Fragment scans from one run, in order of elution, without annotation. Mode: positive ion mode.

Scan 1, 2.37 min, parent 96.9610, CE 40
55.9347 1000

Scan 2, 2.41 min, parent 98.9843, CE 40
57.9351 76
98.9843 1000

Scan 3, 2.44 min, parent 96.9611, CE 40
55.9347 1000

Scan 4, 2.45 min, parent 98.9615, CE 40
57.9351 1000

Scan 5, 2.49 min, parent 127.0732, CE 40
55.9347 1000
88.9685 81
99.0033 33
113.0190 96
114.9717 59

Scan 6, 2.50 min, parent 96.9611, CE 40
55.9347 1000

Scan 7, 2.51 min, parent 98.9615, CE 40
57.9351 1000

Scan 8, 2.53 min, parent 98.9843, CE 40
57.9351 71
98.9843 1000

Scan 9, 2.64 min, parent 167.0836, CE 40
104.0576 74
120.0809 137
121.0842 1000

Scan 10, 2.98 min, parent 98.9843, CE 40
57.9351 114
98.9842 1000

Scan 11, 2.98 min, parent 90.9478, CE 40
65.0384 39
72.9372 1000
77.9409 44
90.9477 581

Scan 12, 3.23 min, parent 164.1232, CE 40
55.9347 1000
56.9426 35
71.9295 250
72.9372 229
73.9450 157
74.9529 60
89.9400 88
90.9478 352
91.9556 188
104.9633 48
105.9349 818
107.9505 90
108.9584 92
118.9427 94
119.9506 62
123.9455 949
125.9612 109
134.0905 44
135.9454 35
136.1062 148
136.9535 145
137.1125 216
146.0906 32
149.9612 129
164.1234 487

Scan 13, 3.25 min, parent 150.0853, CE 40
55.9347 180
71.9294 42
72.9372 50
90.9478 82
94.0732 48
95.0794 58
105.9349 88
122.0904 1000
123.9455 139
150.0854 377

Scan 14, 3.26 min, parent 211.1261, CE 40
122.0904 72
123.0934 176
124.1001 92
137.1091 52
138.1158 32
148.1015 60
149.0793 43
149.1092 138
150.0844 166
150.1160 54
151.0886 634
152.0950 286
164.1204 60
165.1268 65
174.0825 50
175.0887 46
192.0932 286
193.0995 1000
194.1058 439

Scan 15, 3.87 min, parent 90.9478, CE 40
57.9351 61
59.9305 155
60.9383 44
72.9372 1000
77.9408 49
90.9478 582

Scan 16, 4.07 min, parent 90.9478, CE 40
57.9351 32
58.9429 31
59.9305 102
60.9383 53
72.9373 1000
77.9410 55
90.9478 615

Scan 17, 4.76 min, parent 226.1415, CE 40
194.1154 1000
226.1416 245

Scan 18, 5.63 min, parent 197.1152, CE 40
67.0545 53
81.0698 26
107.9097 25
109.1013 60
119.0856 27
132.8450 27
133.1013 44
168.9806 80
170.9965 38
197.1151 1000

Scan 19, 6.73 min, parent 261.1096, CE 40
86.0965 7
192.9115 9
210.9221 12
220.9062 13
261.1096 1000

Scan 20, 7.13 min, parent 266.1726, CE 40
249.1852 5
266.1726 1000

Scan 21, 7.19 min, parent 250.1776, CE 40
69.0701 5
165.0230 5
182.0496 38
250.1777 1000

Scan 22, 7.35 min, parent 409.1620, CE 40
289.1044 7
409.1618 1000

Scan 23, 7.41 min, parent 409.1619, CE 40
302.9370 6
409.1622 1000

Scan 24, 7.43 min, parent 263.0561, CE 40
57.0700 20
61.0028 20
67.0544 38
81.0700 59
93.0698 22
95.0854 25
107.0857 28
109.1013 41
120.9179 24
132.0443 23
161.0961 26
177.1276 68
219.0926 21
235.0864 35
263.0561 1000

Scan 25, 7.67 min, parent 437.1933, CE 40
437.1933 1000
437.2294 21

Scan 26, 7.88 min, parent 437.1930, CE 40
303.1202 8
437.1935 1000

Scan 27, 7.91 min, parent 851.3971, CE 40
437.1937 1000

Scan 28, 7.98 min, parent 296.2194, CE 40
74.0526 6
74.0552 6
264.1932 9
279.2319 11
296.2194 1000

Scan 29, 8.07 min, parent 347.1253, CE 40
302.9407 8
347.1254 1000

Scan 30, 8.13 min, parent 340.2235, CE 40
85.0535 5
85.0565 6
340.2236 1000

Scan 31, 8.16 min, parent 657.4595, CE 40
340.2240 1000
358.2348 143

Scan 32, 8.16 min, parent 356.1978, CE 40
324.2505 99
342.2610 1000

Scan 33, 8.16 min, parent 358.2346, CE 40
63.9236 341
70.0653 348
86.0259 366
111.0506 370
112.0991 445
169.0867 377
198.0180 370
214.1576 369
334.0352 441
355.2274 1000

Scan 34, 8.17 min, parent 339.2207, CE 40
62.9652 24
69.0702 38
91.0543 27
95.0490 30
98.9047 26
109.1013 34
112.9778 25
190.1686 24
339.2208 1000

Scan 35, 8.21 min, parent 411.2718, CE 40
189.1159 6
207.9396 5
302.9426 5
411.2717 1000

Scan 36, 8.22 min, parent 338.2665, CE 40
338.0763 16
338.2666 1000
338.3424 7

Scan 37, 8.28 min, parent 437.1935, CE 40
303.1202 31
437.1933 1000

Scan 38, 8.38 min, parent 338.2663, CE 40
338.0751 6
338.2389 121
338.2662 1000
338.3036 5
338.3132 5
338.3419 7

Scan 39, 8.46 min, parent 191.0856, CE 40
105.0337 6
165.0701 37
189.0702 67
191.0858 1000

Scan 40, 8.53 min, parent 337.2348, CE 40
337.2349 1000
337.2827 7

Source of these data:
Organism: Mus musculus
Mass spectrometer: Thermo Q Exactive HF hybrid Orbitrap
Study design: Metabolomics of mouse brown adipose tissue after two days of cold exposure compared with room-temperature controls. The design asks how acute cold changes the brown fat metabolome in wild-type mice.
Run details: treatment: room temperature control 23 C; method: positive mode, BEH C18; material: brown adipose tissue; time: 2 days; genotype: wild type
Title: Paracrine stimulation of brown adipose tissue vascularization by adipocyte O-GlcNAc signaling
